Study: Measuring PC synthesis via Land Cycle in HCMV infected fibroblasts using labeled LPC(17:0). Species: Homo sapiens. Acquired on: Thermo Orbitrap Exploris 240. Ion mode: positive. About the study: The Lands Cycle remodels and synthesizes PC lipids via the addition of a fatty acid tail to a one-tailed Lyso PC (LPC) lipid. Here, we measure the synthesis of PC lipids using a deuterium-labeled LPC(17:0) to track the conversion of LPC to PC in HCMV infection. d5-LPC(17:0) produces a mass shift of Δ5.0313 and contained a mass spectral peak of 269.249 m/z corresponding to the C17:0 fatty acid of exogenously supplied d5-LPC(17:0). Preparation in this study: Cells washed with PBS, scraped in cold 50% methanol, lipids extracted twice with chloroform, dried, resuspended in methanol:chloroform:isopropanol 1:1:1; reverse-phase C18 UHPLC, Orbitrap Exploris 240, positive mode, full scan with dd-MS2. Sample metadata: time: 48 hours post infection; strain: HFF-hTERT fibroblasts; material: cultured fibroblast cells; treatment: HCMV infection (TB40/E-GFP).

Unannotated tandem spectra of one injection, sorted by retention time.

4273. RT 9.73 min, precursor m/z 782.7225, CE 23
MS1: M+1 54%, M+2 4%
mz = np.array([102.1276,184.0730,723.4931,599.5002,577.5156,228.9633,490.1298,278.1681,146.9823,128.0263,667.7921,604.4964,283.1976,174.0858,230.0938])
h = np.array([100,65,27,25,10,10,9,9,9,8,8,7,7,7,7])

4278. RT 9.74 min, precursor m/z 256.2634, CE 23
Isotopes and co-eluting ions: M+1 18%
mz = np.array([256.2632])
h = np.array([100])

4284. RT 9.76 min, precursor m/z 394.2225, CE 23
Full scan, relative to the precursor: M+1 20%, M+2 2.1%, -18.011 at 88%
mz = np.array([202.0778,228.9665,259.9384,66.9212])
h = np.array([100,31,14,14])

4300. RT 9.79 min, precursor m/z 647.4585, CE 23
mz = np.array([647.4576,176.7829,345.0079,601.1733,637.0662,592.7444,73.0233,472.2408,184.1885])
h = np.array([100,1,1,1,1,1,1,1,1])

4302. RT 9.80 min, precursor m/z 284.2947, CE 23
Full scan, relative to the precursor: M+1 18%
mz = np.array([284.2944])
h = np.array([100])

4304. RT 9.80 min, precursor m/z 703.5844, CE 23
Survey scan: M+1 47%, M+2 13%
mz = np.array([703.5831,184.0733])
h = np.array([100,1])

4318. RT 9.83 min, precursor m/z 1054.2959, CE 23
mz = np.array([355.0700,299.0618,429.0887,221.0844,281.0508,239.0952,415.0364,359.0282,503.1082,295.1025,225.0431,341.0180,149.0452,355.0421,489.0573,167.0555])
h = np.array([100,50,38,33,23,22,20,20,15,13,12,10,8,5,4,4])

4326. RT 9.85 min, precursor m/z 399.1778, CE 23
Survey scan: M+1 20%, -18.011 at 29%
mz = np.array([399.1775,134.1176,116.1069,381.3552,380.3518,128.1149,228.9642])
h = np.array([100,1,1,1,1,1,1])

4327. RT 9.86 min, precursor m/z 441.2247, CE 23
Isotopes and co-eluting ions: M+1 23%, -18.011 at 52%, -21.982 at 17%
mz = np.array([441.2245,228.9597,366.1508,135.9779])
h = np.array([100,1,1,1])

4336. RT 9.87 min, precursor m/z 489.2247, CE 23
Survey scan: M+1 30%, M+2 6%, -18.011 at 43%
mz = np.array([489.2253,433.2516,377.1886,247.1338,204.8967,147.0491,188.0050,134.0995,400.9796,54.9595,86.8869,325.9963])
h = np.array([100,3,3,1,1,1,1,1,1,1,1,1])

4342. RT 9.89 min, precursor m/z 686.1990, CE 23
mz = np.array([431.0862,357.0677,429.0884,430.0889,355.0692,356.0707,359.0292,643.5859,221.0845,239.0950,361.0266,686.2048,644.5915,360.0294,343.0161,225.0436,281.0532,267.2813,245.7874,76.9235,226.0430,191.2384])
h = np.array([100,50,45,42,36,20,20,20,13,13,13,13,12,11,8,8,7,6,6,6,6,6])

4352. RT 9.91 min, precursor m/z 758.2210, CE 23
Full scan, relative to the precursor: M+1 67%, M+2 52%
mz = np.array([299.0617,184.0733,503.1072,429.0886,355.0701,281.0510,415.0354,359.0280,239.0951,149.0452,221.0846,341.0178,225.0435,758.2215,295.1035,167.0555,474.9989,228.9687,717.1893,398.1699,210.2551,669.4525])
h = np.array([100,80,62,60,57,52,46,32,25,21,18,14,11,11,10,9,6,5,5,5,5,5])

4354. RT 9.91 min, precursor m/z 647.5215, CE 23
mz = np.array([441.2918])
h = np.array([100])

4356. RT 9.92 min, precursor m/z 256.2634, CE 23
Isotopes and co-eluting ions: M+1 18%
mz = np.array([256.2631])
h = np.array([100])

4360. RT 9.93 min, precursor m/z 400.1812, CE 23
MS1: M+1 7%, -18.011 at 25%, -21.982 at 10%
mz = np.array([400.1810,381.3542,220.1762])
h = np.array([100,2,1])

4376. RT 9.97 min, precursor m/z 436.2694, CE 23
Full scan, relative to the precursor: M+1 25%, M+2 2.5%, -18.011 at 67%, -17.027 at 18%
mz = np.array([382.0221,429.9629,232.2450,96.0413,179.1222])
h = np.array([100,99,98,95,89])

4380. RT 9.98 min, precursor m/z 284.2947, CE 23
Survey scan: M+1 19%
mz = np.array([284.2944])
h = np.array([100])

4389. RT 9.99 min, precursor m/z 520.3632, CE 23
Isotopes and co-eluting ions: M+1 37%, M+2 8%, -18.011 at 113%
mz = np.array([61.6495,89.1277,159.9735,89.0903,201.3170,68.1428,264.4106,211.5467,110.1559,140.4951,164.6005,100.4393,192.7365,164.5919,149.0441,58.5080])
h = np.array([100,100,87,87,86,86,84,84,83,83,83,82,82,79,79,76])

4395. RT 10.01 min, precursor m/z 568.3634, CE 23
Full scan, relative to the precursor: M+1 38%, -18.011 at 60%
mz = np.array([483.2707,437.4644,78.0243])
h = np.array([100,59,51])

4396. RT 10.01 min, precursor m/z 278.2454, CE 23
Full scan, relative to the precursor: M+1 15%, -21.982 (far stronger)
mz = np.array([202.0780,278.2455,203.0830,71.0081])
h = np.array([100,92,15,12])

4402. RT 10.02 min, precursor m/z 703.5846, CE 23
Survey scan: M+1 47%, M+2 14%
mz = np.array([703.5836,184.0735,202.0780,255.2106,231.1215,666.5807,423.3719,694.6394,100.1095,513.1112,288.8542,344.3294,295.9614])
h = np.array([100,12,6,2,1,1,1,1,1,1,1,1,1])

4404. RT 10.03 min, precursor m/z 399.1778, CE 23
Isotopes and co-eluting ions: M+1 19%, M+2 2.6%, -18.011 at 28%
mz = np.array([399.1777,202.0779,134.1175,380.3522,116.1070,381.3538,57.0699])
h = np.array([100,2,2,1,1,1,1])

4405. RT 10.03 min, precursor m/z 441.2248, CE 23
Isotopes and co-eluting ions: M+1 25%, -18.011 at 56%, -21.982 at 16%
mz = np.array([441.2244,105.8721,228.9645,64.8821,238.2162,81.8882,287.1047])
h = np.array([100,1,1,1,1,1,1])

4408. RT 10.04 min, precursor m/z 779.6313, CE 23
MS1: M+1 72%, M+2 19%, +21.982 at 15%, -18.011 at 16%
mz = np.array([184.0732,779.6296,202.0776])
h = np.array([100,29,16])

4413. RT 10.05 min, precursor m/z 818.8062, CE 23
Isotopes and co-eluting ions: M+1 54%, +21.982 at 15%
mz = np.array([562.5667,580.5771,800.7957,818.8055,563.5518,184.0735,202.0776,282.2790])
h = np.array([100,60,28,14,7,6,6,5])

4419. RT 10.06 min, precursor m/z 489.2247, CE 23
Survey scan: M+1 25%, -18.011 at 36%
mz = np.array([489.2253,433.2500,202.0895,377.1866,69.0858,283.7547,106.0653,433.4441,97.8693,400.9848,472.7211])
h = np.array([100,3,2,1,1,1,1,1,1,1,1])

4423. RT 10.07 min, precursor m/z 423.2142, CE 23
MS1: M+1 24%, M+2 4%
mz = np.array([423.2141,228.9666,133.0858,204.2148,104.8793,144.0418,325.3504,94.1101])
h = np.array([100,2,1,1,1,1,1,1])

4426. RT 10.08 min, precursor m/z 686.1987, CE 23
mz = np.array([431.0865,429.0880,357.0677,355.0702,430.0901,359.0283,361.0266,643.5854,686.1998,356.0705,360.0277,221.0848,587.5014,439.1542,475.9236,268.2537,578.4752,372.8802,240.0996,337.0288,109.8463])
h = np.array([100,43,35,33,26,25,20,17,17,15,14,10,7,7,6,6,6,6,6,6,6])

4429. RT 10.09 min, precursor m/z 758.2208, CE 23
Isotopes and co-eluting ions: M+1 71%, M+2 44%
mz = np.array([299.0617,429.0887,184.0733,281.0511,355.0699,503.1075,415.0363,359.0289,221.0848,341.0186,149.0450,295.1035,239.0951,167.0559,228.9617,202.0895,225.0433,586.1715,91.9186,346.8873,452.0107])
h = np.array([100,83,82,58,57,54,49,36,21,21,20,18,15,11,10,9,8,5,5,5,5])

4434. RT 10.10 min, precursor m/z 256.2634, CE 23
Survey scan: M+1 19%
mz = np.array([256.2631])
h = np.array([100])

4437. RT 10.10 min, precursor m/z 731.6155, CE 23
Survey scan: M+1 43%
mz = np.array([731.6147,184.0730,202.0896,228.9650])
h = np.array([100,2,1,1])

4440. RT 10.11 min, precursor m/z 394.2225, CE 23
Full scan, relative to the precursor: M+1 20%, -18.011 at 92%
mz = np.array([228.9689,386.4772,328.7931])
h = np.array([100,54,54])

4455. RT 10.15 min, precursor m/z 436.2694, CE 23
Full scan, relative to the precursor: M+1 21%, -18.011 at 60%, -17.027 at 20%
mz = np.array([228.9593,228.9731,72.1043,198.8605,64.9828,413.7797,53.0514,221.1476])
h = np.array([100,99,53,51,51,50,48,48])

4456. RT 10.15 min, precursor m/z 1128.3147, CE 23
mz = np.array([355.0699,429.0886,221.0843,430.0892,299.0620,356.0702,239.0946,359.0289,281.0512,225.0426,295.1031,149.0449,415.0368,341.0186,360.0294,300.0630,416.0377,504.1087,222.0859,167.0557,503.1082,296.1038])
h = np.array([100,61,43,38,37,36,33,28,27,22,18,17,17,13,11,10,9,9,8,8,7,6])

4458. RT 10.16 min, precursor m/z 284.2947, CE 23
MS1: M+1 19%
mz = np.array([284.2945])
h = np.array([100])

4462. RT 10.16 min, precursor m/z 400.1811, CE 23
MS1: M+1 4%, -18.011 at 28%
mz = np.array([400.1812,116.1071,332.1018,51.9876])
h = np.array([100,2,1,1])

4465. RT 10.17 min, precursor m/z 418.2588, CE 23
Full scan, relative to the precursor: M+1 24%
mz = np.array([228.9649,80.9833,70.0161])
h = np.array([100,62,58])

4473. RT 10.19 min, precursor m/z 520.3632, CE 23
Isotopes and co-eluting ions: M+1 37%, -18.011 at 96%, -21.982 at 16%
mz = np.array([228.9651,105.0310,85.9177,212.0971,149.1543,160.8464,264.2685,103.9910])
h = np.array([100,51,48,47,45,43,41,39])

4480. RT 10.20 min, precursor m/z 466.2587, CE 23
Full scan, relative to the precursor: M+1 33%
mz = np.array([65.9133,105.1220,425.1488,171.9385,355.4024,175.9709])
h = np.array([100,88,88,79,78,76])

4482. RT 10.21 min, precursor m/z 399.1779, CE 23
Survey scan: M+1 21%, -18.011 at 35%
mz = np.array([399.1775,381.3557,116.1069,134.1177,380.3527,57.0698])
h = np.array([100,1,1,1,1,1])

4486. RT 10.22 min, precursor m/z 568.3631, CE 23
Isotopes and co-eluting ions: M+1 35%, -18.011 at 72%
mz = np.array([202.0894,483.2740,111.9708,64.9774,247.1947,459.9235,62.9092,442.0186])
h = np.array([100,79,68,64,63,59,58,57])

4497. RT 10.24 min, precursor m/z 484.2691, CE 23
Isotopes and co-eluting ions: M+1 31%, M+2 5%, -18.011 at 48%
mz = np.array([484.2745,399.1777,133.0859,467.3576,89.0596,107.9669,228.9674,77.0709,476.5202,56.9023,457.6642])
h = np.array([100,14,7,7,6,6,6,5,5,5,4])

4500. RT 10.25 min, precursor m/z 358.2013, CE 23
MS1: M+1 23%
mz = np.array([358.2014,107.9525])
h = np.array([100,27])

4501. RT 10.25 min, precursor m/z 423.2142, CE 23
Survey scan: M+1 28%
mz = np.array([423.2137,89.0597,263.2127,96.9099,368.2207])
h = np.array([100,1,1,1,1])

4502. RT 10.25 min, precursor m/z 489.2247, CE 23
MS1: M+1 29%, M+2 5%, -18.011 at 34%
mz = np.array([489.2252,433.2509,377.1877,228.9697,173.9941,209.9395,356.1198,256.1812,117.9566,68.9493,309.9948,208.7870,459.2745])
h = np.array([100,2,2,1,1,1,1,1,1,1,1,1,1])

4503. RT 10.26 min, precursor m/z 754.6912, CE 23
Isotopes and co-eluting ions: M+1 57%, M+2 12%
mz = np.array([102.1280,184.0735,85.1019,178.9095,363.2900])
h = np.array([100,47,28,27,26])

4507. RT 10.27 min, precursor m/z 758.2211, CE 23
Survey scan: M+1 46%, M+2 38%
mz = np.array([299.0617,503.1071,355.0701,184.0733,429.0884,359.0283,415.0358,281.0509,221.0844,239.0951,149.0452,341.0184,225.0434,758.2253,228.9623,202.0893,295.1040,99.1200,167.0555,247.9332,594.0873,275.9246])
h = np.array([100,66,60,60,55,45,45,44,18,18,15,13,13,11,10,9,6,5,5,5,5,4])

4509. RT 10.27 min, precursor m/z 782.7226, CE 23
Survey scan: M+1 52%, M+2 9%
mz = np.array([102.1277,184.0737,723.4938,599.5033,228.9668,577.5160,485.6844,343.8534,307.9861,597.5715,344.8200,554.4836,183.9532,229.0496])
h = np.array([100,47,31,16,16,12,12,10,9,9,9,9,8,8])

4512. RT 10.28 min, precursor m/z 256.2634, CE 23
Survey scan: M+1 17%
mz = np.array([256.2633])
h = np.array([100])

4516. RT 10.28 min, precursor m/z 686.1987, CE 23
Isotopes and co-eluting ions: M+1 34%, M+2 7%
mz = np.array([431.0866,429.0894,430.0893,355.0699,202.0779,361.0273,359.0294,357.0691,356.0711,686.2041,239.0952,341.0181,203.0835,73.0468,643.5873,225.0436,201.7603,476.4447,221.0845,418.6640,198.7785,341.7023])
h = np.array([100,41,35,29,27,23,23,19,16,16,13,10,9,9,9,7,6,6,6,6,6,5])

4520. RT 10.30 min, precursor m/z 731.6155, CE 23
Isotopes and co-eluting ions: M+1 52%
mz = np.array([731.6148,202.0783,184.0734])
h = np.array([100,1,1])

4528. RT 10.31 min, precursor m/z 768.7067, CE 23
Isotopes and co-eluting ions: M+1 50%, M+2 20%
mz = np.array([202.0780,184.0739,284.2481,88.1118,135.0437,112.1148,87.1173,306.7032])
h = np.array([100,99,39,32,27,27,26,25])

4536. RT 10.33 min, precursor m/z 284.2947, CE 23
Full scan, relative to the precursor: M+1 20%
mz = np.array([284.2945])
h = np.array([100])

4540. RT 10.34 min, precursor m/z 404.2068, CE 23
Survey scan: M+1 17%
mz = np.array([52.2610,51.3642,127.3070,169.8184,215.4359,196.6226,51.6203,61.7512,66.7466,364.2402,63.6141,236.4911])
h = np.array([100,100,98,94,92,90,90,90,89,86,86,83])

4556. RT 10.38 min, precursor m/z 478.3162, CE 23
mz = np.array([278.0934,156.8827,346.6922,396.0271,260.7686,306.9926])
h = np.array([100,91,88,88,85,76])

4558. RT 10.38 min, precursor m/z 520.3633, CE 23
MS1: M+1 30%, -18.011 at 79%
mz = np.array([202.0894,496.2052,96.9453,276.7896,409.2030,150.0510])
h = np.array([100,58,55,50,50,49])

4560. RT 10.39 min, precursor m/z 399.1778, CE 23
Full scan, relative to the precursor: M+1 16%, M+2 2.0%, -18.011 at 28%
mz = np.array([399.1777,116.1070,134.1174,380.3523,381.3551,57.0699])
h = np.array([100,2,1,1,1,1])

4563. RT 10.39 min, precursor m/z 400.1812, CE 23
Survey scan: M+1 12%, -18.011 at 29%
mz = np.array([400.1810,134.1174,256.1896,381.3563,309.9753,284.0596,201.7983])
h = np.array([100,2,2,1,1,1,1])

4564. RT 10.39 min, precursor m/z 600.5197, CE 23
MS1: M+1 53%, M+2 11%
mz = np.array([89.0601,117.9398,324.7066,364.6629,80.0077])
h = np.array([100,83,78,76,74])

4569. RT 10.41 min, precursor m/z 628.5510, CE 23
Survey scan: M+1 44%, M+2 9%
mz = np.array([415.2556,253.8510,540.2899,521.9741,248.1237])
h = np.array([100,80,80,75,72])

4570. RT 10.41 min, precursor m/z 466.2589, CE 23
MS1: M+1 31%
mz = np.array([371.9058,431.1777,273.7140,122.8419])
h = np.array([100,98,96,92])

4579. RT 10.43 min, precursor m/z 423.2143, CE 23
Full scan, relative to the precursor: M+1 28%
mz = np.array([423.2139,226.9416,132.0615,345.8343,89.0595,52.9768,157.9909,268.7346,237.9984])
h = np.array([100,1,1,1,1,1,1,1,1])

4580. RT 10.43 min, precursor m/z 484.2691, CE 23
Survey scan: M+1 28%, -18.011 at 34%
mz = np.array([484.2745,133.0862,399.1754,327.8363,228.9676,356.9638,237.1304,174.1348,110.1498,227.9382,149.0309,79.8979,259.9404,229.2177])
h = np.array([100,12,11,7,6,6,6,6,5,5,5,5,5,5])
